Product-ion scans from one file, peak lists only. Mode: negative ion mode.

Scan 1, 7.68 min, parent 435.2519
mass	I
325.1842	0.155
326.1875	0.037
351.1864	1.000
352.1896	0.201
353.1833	0.633
354.1870	0.131
355.1801	0.122
356.1838	0.031
397.3325	0.154
398.3358	0.025
409.2363	0.646
410.2393	0.139
411.2413	0.029
433.2359	0.420
435.2519	0.372

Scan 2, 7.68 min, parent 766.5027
mass	I
766.5024	1.000

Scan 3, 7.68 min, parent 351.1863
mass	I
96.9601	1.000

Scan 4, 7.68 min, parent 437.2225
mass	I
78.9589	0.789
152.9957	0.862
357.2567	1.000
401.2463	0.605

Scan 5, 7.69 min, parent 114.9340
mass	I
113.9261	0.449
114.9340	1.000

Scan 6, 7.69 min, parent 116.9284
mass	I
113.9261	0.023
114.9340	0.052
116.9284	1.000

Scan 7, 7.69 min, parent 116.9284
mass	I
99.9258	0.377
100.9259	0.013
116.9285	1.000

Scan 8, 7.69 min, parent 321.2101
mass	I
96.9601	0.225
321.2104	1.000

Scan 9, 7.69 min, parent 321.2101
mass	I
96.9601	0.220
321.2102	1.000

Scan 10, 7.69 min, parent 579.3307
mass	I
493.2966	0.016
579.3308	1.000

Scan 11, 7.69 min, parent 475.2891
mass	I
475.2895	1.000

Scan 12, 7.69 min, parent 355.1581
mass	I
99.9257	0.141
115.9207	0.088
116.9286	0.269
309.3156	0.155
355.1591	1.000

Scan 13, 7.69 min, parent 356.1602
mass	I
99.9259	0.094
100.9259	0.045
115.9208	0.053
116.9206	0.029
116.9286	0.149
117.9286	0.092
310.3200	0.056
338.3148	0.024
356.1609	1.000

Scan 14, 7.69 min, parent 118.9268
mass	I
101.9241	0.265
118.9260	1.000

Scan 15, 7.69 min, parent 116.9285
mass	I
99.9259	0.378
100.9260	0.017
116.9286	1.000

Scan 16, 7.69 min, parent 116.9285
mass	I
99.9259	0.252
100.9260	0.010
116.9287	1.000

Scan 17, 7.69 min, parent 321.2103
mass	I
96.9602	1.000
321.2105	0.779

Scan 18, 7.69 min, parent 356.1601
mass	I
113.9261	0.023
114.9339	0.049
115.9206	0.466
116.9284	1.000
117.9286	0.117
118.9267	0.024
311.1685	0.018
327.2903	0.186
328.2937	0.038
353.1655	0.013
356.1601	0.057

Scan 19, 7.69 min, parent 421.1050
mass	I
113.9261	0.023
114.9340	0.052
115.9206	0.466
116.9284	1.000
117.9286	0.117
118.9267	0.024
311.1685	0.018
325.1840	0.016
327.2903	0.186
328.2937	0.038
353.1655	0.013
355.1582	0.237
356.1601	0.057
419.1081	0.039
421.1050	0.055

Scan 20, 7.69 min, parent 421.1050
mass	I
96.9602	1.000

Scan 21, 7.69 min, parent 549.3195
mass	I
549.3195	1.000

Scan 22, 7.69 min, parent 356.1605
mass	I
99.9259	0.085
100.9262	0.048
115.9208	0.055
116.9286	0.136
117.9288	0.099
310.3195	0.073
356.1611	1.000

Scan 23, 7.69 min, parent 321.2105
mass	I
96.9603	0.258
321.2107	1.000

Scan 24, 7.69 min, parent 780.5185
mass	I
780.5180	1.000

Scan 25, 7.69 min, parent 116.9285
mass	I
99.9259	0.158
100.9263	0.008
116.9287	1.000

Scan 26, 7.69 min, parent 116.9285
mass	I
99.9258	0.168
100.9260	0.008
116.9285	1.000

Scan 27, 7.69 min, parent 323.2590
mass	I
279.2693	0.500
323.2591	1.000

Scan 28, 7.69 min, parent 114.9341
mass	I
97.9313	0.254
99.9259	0.051
114.9341	1.000

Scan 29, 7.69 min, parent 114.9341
mass	I
97.9313	0.241
99.9258	0.093
114.9341	1.000

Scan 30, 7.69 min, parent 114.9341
mass	I
97.9313	0.245
99.9258	0.080
114.9340	1.000
